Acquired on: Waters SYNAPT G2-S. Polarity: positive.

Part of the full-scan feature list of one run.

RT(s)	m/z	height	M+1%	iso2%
128	332.206	3.9e3	-	-
128	209.153	3.2e3	-	-
128	168.102	2.6e3	-	-
128	425.176	1.9e3	-	-
128	191.143	1.3e3	-	-
128	139.074	1.1e3	-	-
128	161.096	1.1e3	-	-
128	403.195	8.2e2	-	-
128	143.085	7.6e2	-	-
128	385.185	6.4e2	-	-
128	221.080	6.1e2	-	-
128	1083.250	5.4e2	-	-
128	231.101	4.7e2	-	-
128	285.182	4.3e2	-	-
128	138.091	4.0e2	-	-
128	273.130	3.9e2	-	-
129	202.097	6.8e3	-	-
129	214.143	3.6e3	-	-
129	423.197	3.4e3	-	-
129	279.170	3.2e3	-	-
129	417.175	2.8e3	-	-
129	195.101	2.2e3	-	-
129	147.081	1.7e3	-	-
129	139.112	1.3e3	-	-
129	213.112	1.2e3	-	-
129	281.148	9.6e2	-	-
129	1083.448	9.0e2	-	-
129	309.131	7.7e2	-	-
129	203.107	7.3e2	-	-
129	215.142	6.2e2	-	-
129	241.143	5.4e2	-	-
129	157.101	4.8e2	-	-
129	178.122	4.5e2	-	-
131	592.296	8.1e3	33	9
131	147.044	5.7e3	-	-
131	287.091	2.3e3	-	-
131	123.117	1.7e3	-	-
131	164.106	1.3e3	-	-
131	269.135	7.5e2	-	-
131	251.090	7.1e2	-	-
131	401.179	6.7e2	-	-
131	161.132	5.4e2	-	-
131	195.065	5.0e2	-	-
131	183.114	4.4e2	-	-
131	186.092	4.0e2	-	-
132	192.102	8.0e3	-	-
132	196.094	6.0e3	-	-
132	279.133	5.7e3	-	-
132	134.096	3.7e3	-	-
132	245.095	2.9e3	-	-
132	291.101	2.5e3	-	-
132	355.172	2.3e3	-	-
132	207.138	2.1e3	-	-
132	209.128	1.5e3	-	-
132	132.102	1.4e3	-	-
132	225.149	1.0e3	-	-
132	211.095	7.6e2	-	-
132	159.116	7.3e2	-	-
132	424.162	6.1e2	-	-
132	229.119	6.0e2	-	-
132	327.146	5.8e2	-	-
133	252.120	8.2e3	-	-
133	256.154	7.7e3	-	-
133	198.112	7.0e3	14	-
133	109.101	6.8e3	-	-
133	230.139	5.8e3	-	-
133	155.106	4.6e3	-	-
133	165.091	4.5e3	-	-
133	380.170	4.2e3	-	-
133	238.143	3.0e3	-	-
133	251.139	2.6e3	-	-
133	141.091	2.6e3	-	-
133	152.107	2.1e3	-	-
133	123.080	2.1e3	-	-
133	684.210	1.9e3	-	-
133	193.085	1.9e3	-	-
133	170.117	1.8e3	-	-
133	175.112	1.4e3	-	-
133	387.124	1.2e3	-	-
133	189.112	1.1e3	-	-
133	328.211	9.3e2	-	-
133	177.164	8.6e2	-	-
133	143.106	7.2e2	-	-
133	201.125	7.0e2	-	-
133	175.075	6.1e2	-	-
133	253.142	4.8e2	-	-
133	152.071	4.0e2	-	-
134	133.101	4.0e3	-	-
134	176.107	3.1e3	-	-
134	160.075	3.1e3	-	-
134	225.160	2.9e3	-	-
134	193.122	2.6e3	-	-
134	440.189	2.3e3	-	-
134	463.254	2.3e3	35	-
134	156.065	2.1e3	-	-
134	223.095	2.0e3	-	-
134	211.132	2.0e3	-	-
134	365.117	2.0e3	-	-
134	344.153	1.4e3	-	-
134	251.127	1.3e3	-	-
134	204.102	1.2e3	-	-
134	189.999	9.5e2	-	-
134	290.196	7.9e2	-	-
134	265.105	7.6e2	-	-
134	230.120	7.5e2	-	-
134	204.068	7.3e2	-	-
134	279.129	7.0e2	-	-
134	181.049	6.9e2	-	-
134	169.097	6.6e2	-	-
134	221.154	6.4e2	-	-
134	319.165	5.3e2	-	-
134	161.060	4.3e2	-	-
134	215.106	3.9e2	-	-
134	213.124	3.8e2	-	-
135	250.143	6.2e3	-	-
135	373.148	3.9e3	-	-
135	197.117	2.8e3	-	-
135	307.116	2.7e3	-	-
135	153.090	1.9e3	-	-
135	254.138	1.2e3	-	-
135	248.130	1.2e3	-	-
135	297.167	1.0e3	-	-
135	290.141	7.6e2	-	-
135	144.102	5.7e2	-	-
135	417.154	5.2e2	-	-
136	351.136	5.4e3	20	-
136	118.065	2.8e3	-	-
136	164.037	2.8e3	-	-
136	184.097	2.6e3	-	-
136	122.027	2.0e3	-	-
136	344.206	1.4e3	-	-
136	148.039	1.3e3	-	-
136	127.075	1.2e3	-	-
136	252.159	1.1e3	-	-
136	263.088	1.0e3	-	-
136	207.101	8.4e2	-	-
136	237.124	7.0e2	-	-
136	350.126	5.2e2	-	-
136	241.155	4.0e2	-	-
137	327.202	5.9e3	-	-
137	211.144	3.2e3	-	-
137	221.075	2.8e3	-	-
137	274.108	2.6e3	-	-
137	307.075	2.5e3	-	-
137	165.127	1.9e3	-	-
137	357.151	1.9e3	-	-
137	265.154	1.7e3	-	-
137	174.091	1.3e3	-	-
137	173.117	1.1e3	-	-
137	316.121	1.0e3	-	-
137	280.116	1.0e3	-	-
137	227.164	8.7e2	-	-
137	349.121	8.4e2	-	-
137	383.130	6.9e2	-	-
137	258.132	6.9e2	-	-
137	210.112	6.3e2	-	-
137	290.102	3.8e2	-	-
138	187.086	4.2e3	-	-
138	503.121	3.8e3	-	-
138	159.091	2.3e3	-	-
138	239.125	1.9e3	-	-
138	103.054	1.9e3	-	-
138	181.122	1.7e3	-	-
138	249.110	1.6e3	-	-
138	360.145	1.3e3	-	-
138	200.128	1.2e3	-	-
138	176.070	1.0e3	-	-
138	120.044	1.0e3	-	-
138	342.136	4.6e2	-	-
138	324.192	4.2e2	-	-
139	452.154	4.9e3	-	-
139	259.095	4.9e3	-	-
139	139.074	3.0e3	-	-
139	457.106	2.3e3	-	-
139	167.070	1.2e3	-	-
139	225.147	4.8e2	-	-
140	376.149	7.5e3	-	-
140	123.044	5.9e3	-	-
140	450.138	5.2e3	-	-
140	326.195	4.9e3	-	-
140	293.148	2.7e3	-	-
140	162.091	2.3e3	-	-
140	251.128	2.3e3	-	-
140	188.106	1.8e3	-	-
140	135.044	1.3e3	-	-
140	412.141	8.2e2	41	-
140	285.129	6.3e2	-	-
140	260.147	5.7e2	-	-
140	140.107	5.0e2	-	-
140	245.153	4.7e2	-	-
141	299.127	2.5e3	-	-
141	146.060	1.8e3	-	-
141	107.049	1.4e3	-	-
141	147.117	1.3e3	-	-
141	166.086	1.2e3	-	-
141	211.131	1.1e3	-	-
141	251.140	1.0e3	-	-
141	399.163	9.7e2	-	-
141	121.065	9.1e2	-	-
141	233.117	8.7e2	-	-
